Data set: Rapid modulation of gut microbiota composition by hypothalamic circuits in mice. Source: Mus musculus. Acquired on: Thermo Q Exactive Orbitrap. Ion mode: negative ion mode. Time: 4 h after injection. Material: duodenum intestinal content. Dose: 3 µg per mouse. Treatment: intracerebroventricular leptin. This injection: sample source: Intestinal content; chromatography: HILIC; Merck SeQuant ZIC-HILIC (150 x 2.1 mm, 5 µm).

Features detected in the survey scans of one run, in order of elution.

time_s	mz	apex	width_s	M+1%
850	218.079	5.2e5	13	-
850	192.034	9.6e4	93	-
850	130.959	7.7e4	55	-
850	142.983	7.3e4	48	-
850	281.074	5.6e4	13	-
850	162.078	3.6e4	80	-
850	185.013	2.5e4	58	-
853	90.981	4.0e5	35	-
853	91.024	5.8e4	71	-
853	232.945	5.3e4	45	-
853	233.930	4.9e4	58	-
853	132.068	4.3e4	116	-
853	84.944	4.3e4	35	-
853	104.955	4.2e4	35	-
853	218.104	3.0e4	48	-
853	121.005	2.8e4	26	-
856	129.977	3.2e5	51	-
856	86.000	2.7e5	61	-
856	160.843	1.9e5	32	-
856	565.048	1.5e5	13	-
856	187.943	1.3e5	67	-
856	189.859	1.2e5	39	-
856	90.994	1.1e5	35	-
856	96.010	7.0e4	144	-
856	368.194	6.5e4	16	-
856	214.881	6.3e4	26	-
856	88.005	6.2e4	141	-
856	240.911	5.6e4	39	-
856	110.987	4.7e4	51	-
856	207.919	3.9e4	42	-
856	210.932	3.8e4	42	-
856	237.950	3.6e4	29	-
856	226.997	3.3e4	45	-
856	152.997	3.2e4	39	-
856	326.903	2.6e4	32	-
856	197.023	2.6e4	19	-
860	112.939	5.5e5	16	-
860	68.996	3.7e5	36	-
860	158.058	3.1e5	327	-
860	187.862	1.9e5	35	-
860	162.840	1.7e5	32	-
860	208.935	8.9e4	45	-
860	203.937	8.1e4	64	-
860	174.003	7.0e4	42	-
860	164.837	6.1e4	35	-
860	181.948	6.0e4	45	-
860	224.042	5.9e4	51	-
860	118.905	5.1e4	35	-
860	116.909	5.1e4	32	-
860	194.925	4.8e4	64	-
860	148.971	3.4e4	23	-
860	439.231	2.9e4	19	-
863	235.954	2.9e5	39	-
863	91.028	2.8e5	23	-
863	180.974	1.5e5	51	-
863	159.973	7.0e4	51	-
863	197.964	6.7e4	42	-
863	340.142	6.3e4	13	-
863	116.930	5.8e4	55	-
863	84.991	5.2e4	141	-
863	63.993	5.0e4	39	-
863	180.901	4.8e4	39	-
863	403.137	4.8e4	13	-
863	221.903	4.6e4	42	-
863	164.949	4.2e4	42	-
863	115.016	3.9e4	87	-
863	182.923	2.2e4	13	-
866	90.981	4.0e5	32	-
866	267.146	4.0e5	13	-
866	338.183	1.6e5	13	-
866	140.037	6.7e4	77	-
866	325.239	3.2e4	36	-
869	285.102	1.8e5	13	-
869	233.936	3.9e4	55	-
873	71.014	2.2e5	19	-
873	220.963	3.6e4	64	-
873	223.046	2.9e4	32	-
873	73.971	2.9e4	42	-
876	220.033	1.0e5	13	-
876	479.117	8.4e4	22	-
876	229.062	8.1e4	13	-
876	78.958	6.0e4	26	-
876	143.036	5.6e4	411	-
876	311.223	4.0e4	48	-
876	171.067	3.3e4	39	-
876	227.140	3.1e4	23	-
879	411.130	6.8e5	13	11
879	245.054	3.3e5	29	-
879	296.052	2.1e5	32	-
879	274.069	2.0e5	13	-
879	594.196	1.8e5	13	-
879	218.036	1.8e5	29	-
879	122.987	1.6e5	19	-
879	317.010	1.5e5	16	-
879	103.005	5.5e4	74	-
879	428.120	5.4e4	22	-
879	401.102	3.8e4	19	-
879	160.042	3.0e4	29	-
879	189.089	2.4e4	35	-
882	94.973	6.2e4	29	-
882	507.118	4.4e4	19	-
885	90.981	2.4e5	16	-
885	91.022	5.8e4	45	-
885	272.090	4.7e4	19	-
885	168.037	4.2e4	13	-
889	267.146	4.5e5	13	-
889	280.035	8.7e4	32	-
889	296.982	8.2e4	70	-
889	310.932	5.6e4	71	-
889	255.010	5.6e4	42	-
889	153.032	4.3e4	269	-
889	312.929	4.2e4	61	-
892	364.039	6.5e4	29	-
892	114.991	4.5e4	102	-
892	373.995	3.0e4	19	-
895	146.967	7.4e5	13	-
895	354.179	4.0e5	13	-
895	253.131	3.5e5	13	-
895	68.996	3.3e5	16	-
895	129.977	2.1e5	19	-
895	329.220	1.4e5	13	-
895	155.047	1.2e5	77	-
895	320.173	1.2e5	16	-
895	72.993	7.1e4	55	-
895	203.083	3.2e4	86	-
895	328.236	2.4e4	29	-
898	372.226	2.9e5	13	-
898	182.998	1.2e5	58	-
898	136.036	8.7e4	218	-
898	229.006	8.1e4	13	-
898	255.029	5.4e4	35	-
898	183.005	4.0e4	70	-
898	118.006	3.6e4	41	-
901	280.026	3.1e5	19	-
901	455.226	1.3e5	13	-
901	233.930	5.0e4	45	-
901	145.015	4.4e4	64	-
901	233.936	4.2e4	26	-
901	98.026	3.9e4	80	-
901	267.953	3.7e4	45	-
905	98.957	5.2e5	13	-
905	164.948	4.2e5	26	-
905	377.994	2.4e5	13	-
905	237.888	2.2e5	13	-
905	90.980	2.1e5	13	-
905	112.939	1.9e5	13	-
905	187.943	1.6e5	32	-
905	232.932	1.5e5	38	-
905	124.985	1.1e5	16	-
905	232.883	9.2e4	13	-
905	196.886	8.4e4	26	-
905	88.989	8.3e4	38	-
905	246.988	7.2e4	67	-
905	399.976	7.2e4	13	-
905	181.073	5.7e4	64	-
905	348.014	5.2e4	22	-
905	295.228	5.0e4	183	-
905	186.934	3.9e4	22	-
905	183.056	3.1e4	61	-
905	451.270	2.8e4	16	-
908	132.869	4.2e5	77	-
908	134.866	2.5e5	80	-
908	292.166	2.2e5	16	-
908	191.020	1.3e5	32	-
908	154.920	7.9e4	35	-
908	159.966	7.8e4	26	-
908	173.058	6.7e4	105	-
908	249.942	5.5e4	35	-
908	162.057	4.0e4	179	-
908	213.125	3.7e4	48	-
908	188.982	3.2e4	35	-
908	269.088	3.0e4	32	-
911	90.982	3.8e5	13	-
911	68.996	3.4e5	16	-
911	181.939	2.4e5	29	-
911	136.864	1.3e5	80	-
911	186.930	7.3e4	26	-
911	82.947	4.2e4	26	-
914	144.031	3.1e5	13	-
914	116.037	2.2e5	22	-
914	175.026	1.8e5	35	-
914	155.047	1.2e5	38	-
914	286.188	1.2e5	22	-
914	126.032	8.9e4	201	-
914	158.047	4.0e4	29	-
914	141.021	3.9e4	51	-
914	216.919	3.0e4	19	-
914	182.923	2.9e4	45	-
917	248.922	2.7e5	22	-
917	214.880	2.0e5	54	-
917	182.998	1.1e5	32	-
917	182.981	1.1e5	35	-
917	192.067	5.6e4	77	-
917	232.936	5.5e4	29	-
917	69.009	4.4e4	61	-
917	221.903	3.4e4	22	-
917	136.053	3.2e4	19	-
921	63.993	7.0e4	57	-
921	254.015	6.9e4	70	-
921	217.992	3.9e4	16	-
921	184.074	2.6e4	19	-
924	380.121	2.4e5	13	-
924	164.958	7.6e4	73	-
924	258.915	6.3e4	70	-
924	188.934	3.9e4	170	-
927	127.053	5.5e4	32	-
927	248.960	5.4e4	48	-
927	139.005	5.4e4	16	-
927	144.924	3.3e4	48	-
933	258.182	5.0e5	16	15
933	148.045	4.8e5	16	-
933	209.067	3.8e5	45	-
933	315.204	1.2e5	22	-
933	182.997	1.2e5	35	-
933	169.052	1.1e5	48	-
933	345.214	9.9e4	13	-
933	359.230	7.1e4	19	-
933	239.078	6.0e4	22	-
933	232.923	2.6e4	19	-
933	189.089	2.6e4	16	-
937	91.027	4.1e5	26	-
937	90.980	2.4e5	16	-
937	180.974	1.3e5	51	-
937	159.980	1.2e5	42	-
937	135.972	6.1e4	80	-
937	158.848	6.0e4	35	-
937	94.973	5.6e4	64	-
940	228.999	2.0e5	19	-
940	118.905	3.8e4	83	-
940	146.925	3.8e4	144	-
940	237.950	3.6e4	22	-
940	226.997	3.0e4	19	-
943	86.000	2.6e5	208	-
943	157.013	1.4e5	51	-
943	216.877	7.6e4	48	-
943	191.856	6.9e4	48	-
943	170.872	4.3e4	35	-
943	209.949	4.3e4	19	-
946	187.862	7.3e5	51	-
946	160.843	6.4e5	48	-
946	162.840	6.0e5	51	-
946	189.859	4.7e5	51	-
946	164.837	2.1e5	48	-
946	119.948	1.9e5	48	-
946	160.977	1.6e5	51	-
946	174.003	1.3e5	38	-
946	226.967	1.2e5	45	-
946	130.985	1.1e5	32	-
946	149.048	1.1e5	205	-
946	381.190	8.6e4	22	-
946	159.880	7.3e4	38	-
946	236.005	6.3e4	41	-
946	121.945	6.0e4	51	-
946	203.005	5.7e4	19	-
946	210.932	5.3e4	22	-
946	148.951	5.3e4	38	-
946	372.225	5.3e4	16	-
946	185.867	5.1e4	22	-
946	211.914	4.5e4	32	-
946	192.960	4.0e4	22	-
946	161.877	3.9e4	41	-
946	294.953	3.5e4	35	-
949	253.131	5.2e5	13	-
949	68.996	4.0e5	29	-
949	129.977	3.5e5	54	-
949	71.014	2.2e5	105	-
949	316.126	1.4e5	13	-
949	192.930	1.2e5	32	-
949	175.970	9.5e4	45	-
949	102.958	8.5e4	51	-
949	180.901	5.9e4	38	-
949	243.956	5.1e4	35	-
949	84.944	4.1e4	42	-
949	150.948	3.4e4	16	-
949	124.985	2.6e4	19	-
952	340.163	1.1e5	13	-
952	229.005	9.3e4	41	-
952	190.055	5.4e4	29	-
952	172.099	5.0e4	109	-
952	227.141	4.2e4	93	-
952	218.104	3.5e4	22	-
952	666.163	3.0e4	57	-
956	208.935	9.0e4	32	-
956	207.919	6.0e4	22	-
956	148.971	5.8e4	38	-
956	162.983	5.0e4	64	-
956	194.925	5.0e4	35	-
956	197.890	4.4e4	25	-
956	159.973	3.6e4	51	-
959	258.182	5.3e5	13	-
959	235.954	3.1e5	41	-
959	169.063	3.5e4	29	-
962	257.071	4.3e5	13	-
962	181.038	6.3e4	266	-
962	229.938	5.5e4	112	-
962	227.078	4.5e4	67	-
962	181.948	3.7e4	35	-
962	178.052	3.6e4	166	-
965	155.000	3.5e4	42	-
965	269.088	2.8e4	45	-
968	318.143	6.2e5	10	-
968	226.070	5.4e5	16	-
968	222.050	4.9e5	19	-
968	331.114	4.7e5	10	-
968	239.040	3.6e5	22	-
968	273.020	3.1e5	45	-
968	190.040	2.1e5	19	-
968	155.060	1.9e5	16	-
968	162.071	1.5e5	13	-
968	231.061	1.0e5	22	-
968	282.005	9.2e4	13	-
968	252.039	8.0e4	13	-
968	248.051	7.9e4	19	-
968	401.291	5.3e4	22	-
968	162.078	5.2e4	35	-
968	268.042	4.4e4	13	-
968	327.095	3.0e4	48	-
972	142.052	2.8e5	54	-
972	102.021	2.7e5	19	-
972	125.026	1.5e5	26	-
972	212.022	1.3e5	19	-
972	137.037	1.2e5	26	-
972	229.006	8.9e4	32	-
972	200.094	6.1e4	35	-
972	174.042	6.1e4	211	-
972	118.024	5.5e4	128	-
972	173.083	5.5e4	29	-
972	229.156	5.4e4	109	-
972	213.125	5.1e4	32	-
972	139.053	4.9e4	77	-
972	127.053	4.9e4	54	-
972	136.053	4.4e4	38	-
972	243.062	4.3e4	77	-
972	325.239	4.3e4	77	-
972	129.033	3.6e4	77	-
972	222.027	3.6e4	26	-
972	437.291	2.9e4	35	-
972	73.971	2.5e4	73	-
975	90.981	3.8e5	22	-
975	91.028	3.2e5	13	-
975	290.037	5.9e4	19	-
978	243.010	4.0e4	32	-
981	68.996	4.0e5	38	-
981	235.954	3.2e5	13	-
981	119.948	1.9e5	16	-
981	229.006	8.9e4	45	-
981	171.079	8.1e4	99	-
981	403.307	7.4e4	38	-
981	194.083	6.1e4	208	-
981	116.908	4.4e4	38	-
981	108.014	3.8e4	26	-
981	140.013	3.8e4	16	-
981	165.076	3.3e4	51	-
981	185.058	3.2e4	61	-
981	180.054	2.6e4	29	-
984	114.021	6.2e4	54	-
988	345.215	1.9e5	13	-
988	235.926	5.9e4	176	-
988	450.286	3.5e4	51	-
991	219.110	6.6e5	13	-
991	91.027	4.6e5	70	-
991	241.092	3.8e5	16	-
991	131.084	3.8e5	13	-
991	183.113	2.8e5	13	-
991	533.105	2.5e5	19	-
991	236.100	2.5e5	16	-
991	258.082	1.4e5	16	-
991	209.082	1.3e5	16	-
991	299.096	5.7e4	16	-
991	160.063	4.7e4	134	-
991	167.047	3.0e4	35	-
994	386.241	7.1e4	16	-
994	309.079	6.6e4	19	-
994	272.173	4.8e4	16	-
994	169.063	2.7e4	29	-
997	71.014	2.3e5	22	-
997	90.994	1.5e5	16	-
997	168.079	1.1e5	16	-
997	154.059	4.0e4	35	-
997	262.989	3.6e4	35	-
997	160.042	3.1e4	105	-
1000	255.110	3.0e5	16	-
1000	91.029	2.5e5	16	-
1000	182.981	1.1e5	61	-
1000	239.078	7.7e4	29	-
1000	163.041	4.8e4	67	-
1000	295.228	4.0e4	64	-
1000	249.942	2.7e4	19	-
1004	187.862	5.4e5	16	-
1004	160.843	4.3e5	16	-
1004	162.840	4.1e5	16	-
1004	214.880	2.1e5	16	-
1004	164.837	1.5e5	13	-
1004	573.210	5.2e4	19	-
1004	88.005	4.7e4	42	-
1007	90.981	3.9e5	38	-
1007	189.859	3.8e5	16	-
1007	225.100	3.8e5	16	-
1007	288.095	1.6e5	13	-
1007	568.310	1.5e5	16	-
